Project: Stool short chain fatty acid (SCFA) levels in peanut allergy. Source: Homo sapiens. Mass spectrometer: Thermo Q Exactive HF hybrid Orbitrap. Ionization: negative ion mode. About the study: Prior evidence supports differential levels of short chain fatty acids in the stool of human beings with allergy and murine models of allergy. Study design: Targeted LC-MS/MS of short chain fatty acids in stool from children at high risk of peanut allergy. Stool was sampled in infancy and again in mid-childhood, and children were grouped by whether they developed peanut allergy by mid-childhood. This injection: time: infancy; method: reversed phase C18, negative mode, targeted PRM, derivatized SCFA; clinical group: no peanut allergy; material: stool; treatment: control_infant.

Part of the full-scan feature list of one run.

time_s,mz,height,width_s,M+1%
245,323.8732,7.3e3,3,-
245,177.8651,6.9e3,3,-
245,222.9157,6.0e3,2,-
246,236.8780,2.4e4,31,-
246,193.9261,1.7e4,2,-
246,266.8551,1.1e4,10,-
246,358.8204,1.0e4,54,-
246,290.8730,9.9e3,5,-
246,191.0194,9.2e3,7,-
246,236.8577,8.9e3,7,-
246,244.9006,7.2e3,4,-
246,161.8565,6.8e3,2,-
246,240.9031,6.7e3,4,-
246,190.9469,2.1e4,18,-
246,175.9240,1.6e4,16,-
246,161.9130,1.6e4,31,-
246,216.8689,1.3e4,30,-
246,318.8755,1.2e4,24,-
246,183.9128,8.8e3,13,-
246,256.8223,8.6e3,5,-
246,198.8851,2.3e4,15,-
246,322.8873,2.0e4,18,-
246,198.8946,1.2e4,17,-
246,320.8648,1.2e4,24,-
246,215.8866,1.2e4,30,-
246,194.8554,1.1e4,65,-
246,342.8556,9.1e3,6,-
246,194.9267,8.8e3,3,-
246,263.8559,8.5e3,18,-
246,443.8663,8.1e3,8,-
246,174.8284,7.9e3,4,-
247,251.8225,2.5e4,36,-
247,161.9023,1.6e4,12,-
247,220.8491,1.4e4,8,-
247,314.8746,1.2e4,16,-
247,204.9368,1.2e4,20,-
247,211.9181,1.2e4,19,-
247,220.9500,1.0e4,16,-
247,169.9069,8.7e3,25,-
247,225.8462,8.6e3,5,-
247,288.8593,8.2e3,5,-
247,163.0224,7.6e3,4,-
247,287.9139,7.0e3,2,-
247,210.8341,6.6e3,5,-
247,181.8385,1.3e4,16,-
247,191.8674,1.3e4,19,-
247,306.8596,1.0e4,6,-
247,200.8898,9.7e3,31,-
247,323.9011,8.6e3,5,-
247,175.9413,8.5e3,5,-
247,161.9251,8.1e3,22,-
247,208.8370,2.3e4,25,-
247,217.8540,2.1e4,11,-
247,150.9337,1.4e4,9,-
247,255.8580,1.2e4,7,-
247,154.8680,1.1e4,8,-
247,237.8975,1.1e4,2,-
247,208.8247,1.1e4,12,-
247,181.9315,1.0e4,9,-
247,253.8196,8.4e3,5,-
247,172.8315,8.2e3,2,-
247,346.1242,7.3e3,2,-
247,299.9913,1.9e4,5,-
247,223.8481,1.6e4,18,-
247,357.8580,1.2e4,23,-
247,216.8719,1.1e4,40,-
247,222.9051,1.0e4,1,-
247,258.8193,1.0e4,7,-
247,218.9823,9.7e3,3,-
247,267.9533,8.9e3,7,-
247,332.9327,8.7e3,7,-
248,355.8626,2.0e4,23,-
248,259.8564,2.0e4,27,-
248,233.8563,1.6e4,19,-
248,437.0418,1.3e4,5,-
248,324.8827,9.1e3,7,-
248,283.9545,7.8e3,3,-
248,209.9187,2.0e4,15,-
248,337.8896,1.5e4,19,-
248,396.8918,1.5e4,24,-
248,332.8474,1.3e4,16,-
248,229.9878,1.1e4,3,-
248,155.9308,1.3e4,29,-
248,319.8101,1.2e4,24,-
248,291.8751,1.2e4,28,-
248,208.8399,1.1e4,18,-
248,242.8875,9.8e3,34,-
248,355.8944,8.3e3,2,-
248,188.9073,8.1e3,6,-
248,276.8799,7.1e3,6,-
248,247.8904,6.9e3,2,-
248,272.9252,6.4e3,2,-
249,292.9094,1.4e4,18,-
249,193.8153,1.4e4,15,-
249,175.8868,1.1e4,28,-
249,366.8704,1.0e4,11,-
249,209.9293,9.4e3,19,-
249,342.8438,7.5e3,2,-
249,235.9625,7.4e3,2,-
249,298.9406,6.9e3,7,-
249,166.8940,1.8e4,10,-
249,172.9574,1.6e4,14,-
249,286.9128,1.6e4,34,-
249,230.9090,1.5e4,39,-
249,267.8874,1.5e4,30,-
249,200.8806,1.4e4,15,-
249,242.8748,1.3e4,29,-
249,252.8837,1.2e4,19,-
249,177.9405,1.0e4,21,-
249,268.8689,9.3e3,15,-
249,159.8861,8.8e3,1,-
249,232.8588,6.2e3,3,-
249,291.8656,2.3e4,52,-
249,236.8876,1.2e4,24,-
249,378.7793,1.2e4,32,-
249,359.8533,1.2e4,17,-
249,211.9143,1.2e4,9,-
249,237.8977,1.1e4,17,-
249,234.9295,9.8e3,12,-
249,301.8051,8.5e3,10,-
249,330.8393,7.6e3,4,-
249,154.8948,6.6e3,4,-
249,168.0297,6.1e3,2,-
249,223.9023,2.3e4,8,-
249,377.8444,2.3e4,15,-
249,291.8842,1.4e4,39,-
249,193.9264,1.3e4,26,-
249,172.8707,9.1e3,13,-
249,157.9306,7.4e3,4,-
249,253.8271,6.8e3,3,-
250,309.8706,2.5e4,55,-
250,340.8601,1.0e4,11,-
250,162.9329,6.4e3,3,-
250,307.8911,1.7e4,38,-
250,174.8634,1.1e4,11,-
250,312.0844,8.8e3,5,-
250,212.9107,8.7e3,3,-
250,210.8341,7.2e3,3,-
250,200.9193,6.2e3,4,-
250,262.8516,2.5e4,39,-
250,311.8524,2.2e4,20,-
250,273.9238,1.0e4,30,-
250,265.8868,9.9e3,9,-
250,272.9215,8.5e3,5,-
250,198.9047,7.6e3,1,-
250,202.9287,7.2e3,3,-
250,329.9378,6.8e3,3,-
251,387.8345,1.0e4,9,-
251,353.8569,9.1e3,5,-
251,266.9243,8.7e3,7,-
251,287.9131,7.7e3,8,-
251,212.9791,6.6e3,2,-
251,299.8283,1.4e4,12,-
251,195.9243,1.2e4,25,-
251,181.9468,7.6e3,5,-
251,205.7869,7.0e3,7,-
251,206.8401,2.3e4,30,-
251,233.1225,1.7e4,5,-
251,186.9140,1.1e4,26,-
251,410.8133,9.8e3,27,-
251,308.1005,9.0e3,4,-
251,239.1290,8.2e3,17,-
251,255.8821,8.0e3,11,-
251,216.9093,7.4e3,3,-
251,227.9014,5.8e3,2,-
251,171.9464,2.4e4,16,-
251,173.9440,1.5e4,13,-
251,237.9077,1.2e4,27,-
251,392.8472,1.2e4,34,-
251,228.9087,9.9e3,1,-
251,174.9144,9.0e3,17,-
251,175.9682,8.6e3,6,-
251,214.8593,8.6e3,11,-
251,196.0725,6.9e3,2,-
252,230.9138,7.2e3,3,-
252,171.0269,5.9e3,3,-
252,231.8714,9.4e3,42,-
252,278.8537,9.3e3,31,-
252,327.8599,9.0e3,27,-
252,375.8630,8.3e3,3,-
252,235.9899,2.5e4,4,-
252,195.9068,1.5e4,18,-
252,247.8851,1.1e4,22,-
252,445.8323,7.7e3,2,-
252,379.8401,7.6e3,6,-
253,217.8838,1.0e4,14,-
253,355.8942,7.8e3,13,-
253,165.0412,7.1e3,2,-
253,342.8556,6.9e3,3,-
253,223.9023,2.4e4,3,-
253,269.9264,1.1e4,37,-
253,321.9121,1.0e4,37,-
253,160.9168,8.2e3,4,-
253,273.8850,7.6e3,7,-
253,255.9187,7.4e3,4,-
253,150.9156,5.8e3,3,-
253,179.8918,1.2e4,24,-
253,397.8266,8.8e3,10,-
253,324.8827,8.2e3,4,-
253,267.0102,6.4e3,3,-
